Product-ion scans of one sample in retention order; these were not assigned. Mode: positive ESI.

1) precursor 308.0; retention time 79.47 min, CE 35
174.9   3, 202.0   14, 207.9   4, 208.9   5, 244.0   47, 245.0   6, 265.9   42, 280.0   89, 281.0   3, 290.1   6, 307.9   100

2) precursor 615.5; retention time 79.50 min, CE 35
335.2   6, 337.3   6, 415.1   21, 416.2   9, 491.3   5, 503.3   6, 505.4   10, 517.5   7, 523.4   21, 531.4   7, 541.5   17, 545.3   5, 559.4   8, 597.4   100

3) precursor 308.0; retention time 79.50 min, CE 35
174.9   2, 201.8   13, 208.0   4, 209.0   4, 243.9   41, 245.0   7, 265.9   33, 279.9   80, 290.1   6, 307.9   100

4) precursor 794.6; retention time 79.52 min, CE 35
337.2   5, 338.3   4, 598.1   10, 598.8   4, 615.8   57, 616.5   100, 760.2   14, 777.6   2

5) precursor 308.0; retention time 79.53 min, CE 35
174.9   2, 179.9   2, 201.9   14, 208.0   4, 209.0   4, 237.9   2, 243.9   46, 245.0   6, 265.9   36, 279.9   85, 290.2   5, 307.9   100

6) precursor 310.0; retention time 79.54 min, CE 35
177.0   2, 201.9   5, 203.9   9, 208.9   3, 239.8   2, 243.9   18, 245.9   36, 246.9   3, 267.9   38, 281.9   85, 292.1   3, 309.9   100

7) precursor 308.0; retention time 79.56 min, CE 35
174.9   2, 201.9   14, 208.0   5, 209.0   3, 243.9   48, 245.0   9, 265.8   38, 279.9   86, 280.9   3, 290.0   7, 307.9   100

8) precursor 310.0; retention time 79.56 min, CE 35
201.8   4, 203.9   10, 208.0   2, 209.0   3, 244.0   14, 245.0   2, 245.9   35, 247.0   3, 267.8   37, 281.8   89, 292.0   4, 309.9   100

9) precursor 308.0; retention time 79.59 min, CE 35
174.9   3, 201.9   13, 207.9   4, 209.0   5, 223.0   2, 244.0   57, 244.9   7, 265.9   43, 279.9   91, 290.0   7, 307.9   100

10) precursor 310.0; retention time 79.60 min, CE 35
176.9   3, 202.0   5, 203.9   8, 208.0   3, 209.0   3, 243.9   17, 245.1   3, 246.0   33, 247.0   6, 267.9   41, 282.0   94, 292.2   3, 309.9   100

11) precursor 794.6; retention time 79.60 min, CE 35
337.1   2, 338.2   3, 408.4   2, 490.4   2, 491.0   4, 492.3   2, 598.4   15, 616.3   100, 647.4   2, 702.9   4, 735.7   3, 742.2   3, 760.1   6, 777.2   5

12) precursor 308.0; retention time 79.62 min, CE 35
179.9   2, 201.9   14, 208.1   4, 209.0   4, 243.9   46, 245.1   6, 265.8   39, 279.9   86, 290.0   6, 307.9   100

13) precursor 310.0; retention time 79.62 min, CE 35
201.8   5, 203.9   8, 207.8   2, 209.0   3, 243.9   18, 244.9   3, 246.0   34, 247.0   3, 267.9   39, 281.9   93, 292.3   3, 309.9   100

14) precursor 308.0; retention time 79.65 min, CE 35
174.9   2, 201.9   13, 208.0   6, 209.0   4, 243.9   56, 245.1   5, 265.8   42, 279.9   92, 281.0   3, 290.1   6, 307.9   100

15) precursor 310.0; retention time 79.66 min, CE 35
176.9   2, 201.9   5, 203.9   8, 208.0   2, 209.0   2, 244.0   18, 245.8   35, 247.0   4, 267.8   41, 281.9   89, 292.0   4, 309.9   100

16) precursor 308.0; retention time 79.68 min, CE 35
174.9   3, 201.9   13, 208.0   3, 209.1   4, 243.9   45, 244.9   9, 265.9   39, 279.9   88, 280.9   2, 290.2   6, 307.9   100

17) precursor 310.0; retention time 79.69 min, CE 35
201.9   5, 203.9   9, 208.0   3, 208.9   2, 243.9   15, 245.2   4, 246.0   33, 247.1   4, 267.8   37, 281.9   93, 292.0   3, 309.9   100

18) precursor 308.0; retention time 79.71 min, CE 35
174.9   2, 180.0   2, 201.8   13, 208.0   3, 209.0   4, 243.9   48, 245.0   7, 265.8   40, 279.9   94, 280.9   2, 290.1   6, 307.9   100

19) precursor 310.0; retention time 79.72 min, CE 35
201.9   4, 203.9   8, 208.0   2, 208.9   3, 244.0   17, 245.3   5, 245.9   30, 247.1   4, 267.8   34, 281.9   92, 292.2   3, 309.9   100

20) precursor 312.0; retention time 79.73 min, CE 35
178.9   3, 203.9   8, 205.8   3, 211.0   4, 245.9   30, 248.0   15, 266.1   3, 267.1   6, 269.9   36, 270.7   3, 283.9   87, 294.0   14, 294.9   4, 311.9   100

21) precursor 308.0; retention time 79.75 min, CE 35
175.0   3, 201.9   13, 208.0   4, 209.0   4, 243.9   49, 245.0   6, 265.9   40, 279.9   91, 280.9   2, 290.2   6, 307.9   100

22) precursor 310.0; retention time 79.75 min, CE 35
201.9   4, 203.9   12, 207.9   3, 209.0   3, 210.2   2, 211.0   2, 243.9   16, 244.9   2, 245.9   33, 247.0   4, 267.8   38, 281.9   87, 292.0   4, 309.9   100

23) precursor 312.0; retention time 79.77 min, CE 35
156.0   2, 203.9   7, 205.9   7, 210.0   3, 241.9   2, 246.0   32, 246.9   4, 248.0   18, 269.9   35, 281.9   2, 283.9   100, 294.1   14, 295.0   5, 311.9   85

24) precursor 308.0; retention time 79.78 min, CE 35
180.0   2, 201.9   13, 208.0   5, 209.1   5, 243.9   46, 245.0   5, 265.9   37, 279.9   88, 280.8   2, 290.2   5, 307.9   100

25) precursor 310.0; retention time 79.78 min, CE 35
176.9   2, 201.9   4, 203.9   9, 208.0   3, 209.0   2, 243.9   18, 245.0   4, 245.9   32, 247.0   3, 267.8   38, 281.9   94, 291.9   4, 310.0   100

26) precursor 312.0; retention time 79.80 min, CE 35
156.2   3, 203.8   11, 205.6   6, 211.0   5, 245.9   38, 247.0   5, 247.9   23, 269.8   35, 276.0   3, 283.8   100, 284.9   4, 294.0   16, 295.0   5, 312.0   90

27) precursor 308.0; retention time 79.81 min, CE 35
174.9   3, 201.9   13, 208.0   4, 209.0   4, 243.9   51, 245.1   7, 265.8   40, 279.9   84, 290.0   7, 307.9   100

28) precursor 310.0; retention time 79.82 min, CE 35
201.8   4, 203.9   9, 208.0   2, 209.0   3, 243.9   14, 245.8   31, 247.0   3, 267.8   38, 281.9   85, 292.1   4, 309.9   100

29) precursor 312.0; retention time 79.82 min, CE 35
203.8   9, 206.0   5, 210.1   3, 246.0   35, 246.9   5, 248.0   16, 254.0   4, 267.0   3, 269.9   48, 271.0   3, 283.9   96, 294.0   8, 294.9   3, 311.9   100

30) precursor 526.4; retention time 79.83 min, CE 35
327.1   100, 508.4   7, 509.0   54

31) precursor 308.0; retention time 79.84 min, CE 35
174.9   2, 201.9   12, 208.0   3, 209.1   3, 243.9   51, 245.0   8, 265.8   37, 279.9   84, 280.9   3, 290.1   7, 307.9   100

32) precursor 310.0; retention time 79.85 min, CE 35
201.9   5, 203.9   9, 207.9   2, 209.0   3, 243.9   18, 245.9   37, 247.0   3, 267.9   37, 281.9   83, 292.1   3, 309.9   100

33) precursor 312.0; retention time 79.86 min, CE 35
177.0   3, 203.9   7, 206.0   3, 210.0   4, 210.9   5, 246.0   32, 247.2   4, 247.9   11, 249.0   3, 269.9   41, 283.9   100, 284.8   2, 294.1   16, 311.9   82

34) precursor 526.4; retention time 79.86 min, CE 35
327.1   100, 509.0   65

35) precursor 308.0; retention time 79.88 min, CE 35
175.0   3, 201.9   14, 207.9   4, 209.0   4, 243.9   53, 245.1   7, 265.8   42, 279.8   99, 281.0   3, 290.2   5, 307.9   100

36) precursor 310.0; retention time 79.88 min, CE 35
201.9   5, 203.9   8, 207.9   3, 208.9   3, 210.0   2, 244.0   16, 245.1   2, 245.9   33, 247.1   5, 267.9   40, 281.9   88, 292.1   5, 309.9   100

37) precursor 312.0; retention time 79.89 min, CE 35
192.2   2, 203.9   8, 206.0   3, 211.0   4, 245.9   28, 247.0   3, 248.0   14, 266.9   2, 269.8   46, 276.0   3, 284.0   93, 294.0   13, 295.0   4, 312.0   100

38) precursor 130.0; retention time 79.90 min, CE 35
83.7   26, 101.9   1, 109.9   2, 111.9   1, 121.4   1, 129.9   100

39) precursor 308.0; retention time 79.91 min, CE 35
174.8   2, 201.8   14, 207.9   5, 209.0   4, 244.0   50, 245.0   8, 265.9   42, 279.9   87, 281.0   2, 290.1   6, 308.0   100

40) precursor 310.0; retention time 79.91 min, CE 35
177.0   2, 201.9   4, 203.8   9, 207.9   3, 209.0   3, 243.9   17, 245.2   4, 246.0   36, 247.0   4, 267.9   39, 282.0   95, 292.0   4, 309.9   100

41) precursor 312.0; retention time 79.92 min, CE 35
203.9   9, 211.1   3, 226.9   4, 245.9   34, 246.9   5, 248.0   21, 249.1   6, 252.0   4, 266.2   3, 269.9   49, 283.9   96, 293.9   10, 295.1   6, 312.0   100

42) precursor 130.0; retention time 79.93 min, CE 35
83.9   27, 109.9   1, 111.9   1, 129.8   100

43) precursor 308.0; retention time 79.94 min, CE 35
174.9   2, 180.0   2, 201.9   14, 208.0   5, 209.0   5, 243.9   48, 245.1   8, 265.8   41, 279.9   98, 290.0   7, 307.9   100

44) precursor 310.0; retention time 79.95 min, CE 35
201.9   4, 203.9   10, 208.0   2, 209.0   3, 244.0   16, 245.9   33, 247.0   4, 267.9   41, 281.8   86, 292.3   3, 309.9   100

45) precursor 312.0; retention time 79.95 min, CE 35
176.9   2, 203.9   8, 205.8   5, 207.9   2, 210.1   4, 210.9   3, 246.0   32, 247.7   18, 269.9   42, 271.0   2, 283.9   100, 294.0   12, 295.0   4, 311.9   91

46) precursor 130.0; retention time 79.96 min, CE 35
83.8   26, 109.9   1, 111.9   1, 129.9   100

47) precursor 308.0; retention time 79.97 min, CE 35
174.8   2, 201.9   16, 208.0   4, 209.1   4, 243.9   51, 245.0   8, 265.8   39, 279.9   91, 290.0   10, 307.9   100

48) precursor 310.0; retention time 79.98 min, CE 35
177.0   2, 201.9   4, 203.9   9, 208.0   3, 209.0   4, 244.0   18, 245.9   37, 246.9   4, 267.9   40, 282.0   91, 292.1   3, 309.9   100

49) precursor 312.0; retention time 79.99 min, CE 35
176.8   3, 203.9   8, 205.9   5, 210.0   4, 245.9   24, 246.9   5, 248.0   13, 266.2   3, 269.8   36, 270.9   3, 283.9   92, 294.0   12, 294.9   8, 311.9   100

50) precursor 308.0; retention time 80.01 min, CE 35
174.9   2, 201.9   14, 207.9   3, 209.1   4, 243.9   45, 245.0   5, 265.8   38, 279.9   88, 290.1   5, 307.9   100

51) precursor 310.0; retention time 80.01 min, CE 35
202.0   4, 203.9   9, 207.9   3, 208.9   3, 244.0   17, 245.2   4, 245.9   33, 247.0   3, 267.9   38, 281.9   84, 292.1   3, 309.9   100

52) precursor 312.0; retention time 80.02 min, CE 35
203.8   10, 205.9   6, 211.0   5, 245.9   38, 246.9   4, 247.9   23, 249.1   4, 269.7   48, 270.9   4, 283.8   100, 284.9   6, 294.1   12, 295.1   4, 311.9   98

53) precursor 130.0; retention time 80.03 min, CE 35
83.8   25, 109.9   1, 111.9   1, 129.8   100

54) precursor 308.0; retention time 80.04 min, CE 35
174.9   2, 201.9   11, 208.0   3, 208.9   3, 244.0   54, 245.0   9, 265.8   39, 279.9   94, 289.9   6, 307.9   100

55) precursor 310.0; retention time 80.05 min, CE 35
201.9   4, 203.8   10, 208.0   3, 209.0   3, 243.9   15, 245.9   38, 247.0   4, 267.9   43, 281.9   93, 292.1   3, 309.9   100

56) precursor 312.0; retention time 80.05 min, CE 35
156.0   3, 203.8   8, 205.9   4, 246.1   33, 247.0   3, 248.0   20, 249.0   5, 266.4   3, 269.8   44, 283.9   97, 284.9   4, 294.0   15, 295.1   3, 311.9   100

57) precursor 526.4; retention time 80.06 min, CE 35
327.1   100, 508.4   4, 509.0   58

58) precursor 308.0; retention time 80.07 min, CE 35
174.9   3, 201.9   13, 208.1   4, 209.0   5, 243.9   51, 245.0   8, 265.9   36, 279.9   89, 281.0   3, 290.1   4, 308.0   100

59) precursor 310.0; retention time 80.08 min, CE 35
176.9   2, 179.9   2, 201.9   5, 203.9   7, 207.8   2, 208.9   2, 243.9   15, 245.3   4, 246.0   32, 247.0   4, 267.8   38, 281.9   84, 292.1   3, 309.9   100

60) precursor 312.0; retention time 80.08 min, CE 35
203.9   11, 205.9   4, 210.9   3, 245.8   31, 247.2   4, 247.9   14, 267.1   3, 268.6   3, 269.8   35, 283.9   90, 285.0   3, 294.0   15, 294.9   10, 311.9   100

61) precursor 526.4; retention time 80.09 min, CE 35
327.1   100, 508.4   5, 509.0   52

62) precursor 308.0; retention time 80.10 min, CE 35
174.9   2, 201.9   11, 208.0   4, 208.9   3, 238.0   2, 243.9   43, 244.9   7, 265.9   35, 279.9   79, 290.0   7, 307.9   100

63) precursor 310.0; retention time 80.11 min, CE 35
201.8   5, 203.9   7, 208.1   2, 209.0   2, 210.2   2, 244.0   18, 245.9   36, 247.0   5, 267.9   43, 281.9   87, 292.1   3, 309.9   100

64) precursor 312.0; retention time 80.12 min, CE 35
203.9   8, 206.0   4, 210.0   3, 226.8   3, 245.9   30, 246.9   7, 248.0   14, 249.0   4, 269.8   43, 271.0   3, 283.9   100, 294.2   11, 295.2   7, 311.9   90

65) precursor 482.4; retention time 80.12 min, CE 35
283.1   75, 465.0   100

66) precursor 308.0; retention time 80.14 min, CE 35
174.8   2, 179.8   2, 201.9   13, 208.0   3, 209.0   3, 243.9   48, 245.0   9, 265.9   36, 279.9   87, 281.0   2, 289.9   6, 307.9   100

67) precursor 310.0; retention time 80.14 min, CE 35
201.9   4, 203.9   8, 208.0   2, 209.0   3, 244.0   16, 245.1   2, 246.0   35, 247.0   4, 267.8   39, 281.9   89, 292.2   3, 309.9   100

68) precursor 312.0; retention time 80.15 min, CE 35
176.8   4, 203.9   12, 210.1   5, 226.9   3, 245.9   42, 247.4   11, 248.0   17, 253.3   3, 269.8   39, 270.8   4, 283.9   100, 294.1   16, 295.0   5, 311.9   100

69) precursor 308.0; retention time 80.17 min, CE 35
174.8   3, 201.9   13, 208.0   5, 209.0   5, 243.9   55, 245.0   7, 265.8   46, 279.9   93, 281.0   3, 290.1   7, 307.9   100

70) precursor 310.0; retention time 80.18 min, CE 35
176.9   2, 201.9   5, 203.9   7, 207.9   2, 209.0   3, 211.0   2, 244.0   16, 245.1   2, 245.9   33, 247.0   5, 267.8   36, 281.9   89, 292.1   4, 309.9   100

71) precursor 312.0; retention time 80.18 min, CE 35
156.0   3, 203.9   10, 206.0   4, 246.0   34, 247.1   7, 247.9   15, 267.2   3, 269.9   46, 276.0   3, 283.8   98, 284.6   4, 294.1   16, 295.2   4, 311.9   100

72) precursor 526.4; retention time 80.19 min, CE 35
327.1   100, 509.0   52

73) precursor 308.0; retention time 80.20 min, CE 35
174.8   3, 179.9   2, 201.9   13, 208.0   3, 208.9   3, 244.0   52, 244.9   8, 265.9   41, 279.9   87, 280.9   2, 290.0   7, 307.9   100

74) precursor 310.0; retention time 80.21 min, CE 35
176.9   2, 202.0   5, 203.8   11, 208.1   2, 209.0   3, 243.9   16, 245.2   5, 245.9   32, 246.9   5, 267.9   40, 281.9   93, 292.2   4, 309.9   100

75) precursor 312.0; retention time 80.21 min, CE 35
203.8   12, 205.9   7, 210.1   3, 210.9   3, 245.9   29, 247.2   4, 247.9   16, 267.0   4, 269.8   52, 270.8   4, 283.9   92, 294.0   12, 295.0   6, 311.9   100

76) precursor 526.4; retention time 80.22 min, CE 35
327.1   100, 508.3   5, 509.0   59

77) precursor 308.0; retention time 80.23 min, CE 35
180.0   2, 201.8   13, 208.0   4, 208.9   3, 244.0   50, 245.0   6, 265.9   38, 279.9   89, 290.0   6, 307.9   100

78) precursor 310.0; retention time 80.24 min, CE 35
176.9   2, 202.0   4, 203.9   10, 208.0   2, 209.0   3, 243.9   17, 245.1   4, 245.9   33, 247.1   4, 267.8   37, 281.8   85, 292.1   4, 309.8   100

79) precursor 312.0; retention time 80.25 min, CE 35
156.0   3, 203.9   12, 205.8   5, 211.0   4, 246.0   35, 246.8   6, 247.9   13, 249.0   4, 269.8   41, 276.2   3, 283.8   100, 294.1   16, 294.9   4, 311.9   86

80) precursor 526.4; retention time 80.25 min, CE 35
327.1   100, 509.0   57

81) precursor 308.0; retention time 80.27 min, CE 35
175.0   2, 201.9   13, 208.1   4, 208.9   4, 244.0   54, 245.0   7, 265.8   38, 280.0   98, 290.1   8, 307.9   100

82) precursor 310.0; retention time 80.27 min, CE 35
201.9   4, 203.9   8, 208.0   3, 209.0   3, 243.9   13, 245.1   3, 245.9   35, 246.9   4, 267.9   40, 281.9   89, 292.1   3, 309.9   100

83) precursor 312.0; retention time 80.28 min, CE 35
113.9   3, 203.8   6, 206.0   4, 211.1   3, 245.9   33, 247.0   9, 247.9   15, 249.0   5, 267.1   3, 269.9   37, 283.9   98, 294.1   15, 295.1   6, 311.9   100

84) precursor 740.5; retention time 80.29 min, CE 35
599.3   100

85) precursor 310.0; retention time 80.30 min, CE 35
177.0   2, 201.9   5, 203.9   10, 208.1   2, 209.1   2, 244.0   15, 245.9   33, 247.0   4, 267.9   38, 281.9   88, 292.2   2, 309.9   100

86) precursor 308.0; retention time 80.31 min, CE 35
174.8   2, 201.9   14, 208.0   4, 208.9   4, 237.9   2, 244.0   49, 245.0   7, 266.0   38, 279.9   87, 281.0   2, 290.1   6, 307.9   100

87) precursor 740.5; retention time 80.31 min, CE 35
599.3   100

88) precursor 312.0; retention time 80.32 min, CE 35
176.8   3, 203.8   9, 206.0   7, 210.0   3, 246.0   37, 246.9   5, 247.9   22, 249.1   4, 269.8   40, 276.1   3, 283.8   100, 284.9   3, 294.1   9, 311.9   99

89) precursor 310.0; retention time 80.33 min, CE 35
201.8   3, 204.0   8, 208.0   2, 209.0   2, 243.9   16, 245.3   4, 246.0   33, 247.0   5, 267.9   38, 281.9   93, 292.1   3, 309.9   100

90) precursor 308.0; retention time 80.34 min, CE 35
174.9   3, 201.8   14, 208.0   4, 209.1   4, 243.9   48, 244.9   7, 265.9   35, 279.9   88, 281.0   2, 290.1   6, 307.9   100

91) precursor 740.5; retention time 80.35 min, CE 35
599.4   100

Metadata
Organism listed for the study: Solanum lycopersicum
Instrument: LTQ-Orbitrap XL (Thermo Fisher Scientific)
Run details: dev stage: stage 4 fruit; isolate: KTP001; organism: Solanum lycopersicum; tissue: fruit
Study: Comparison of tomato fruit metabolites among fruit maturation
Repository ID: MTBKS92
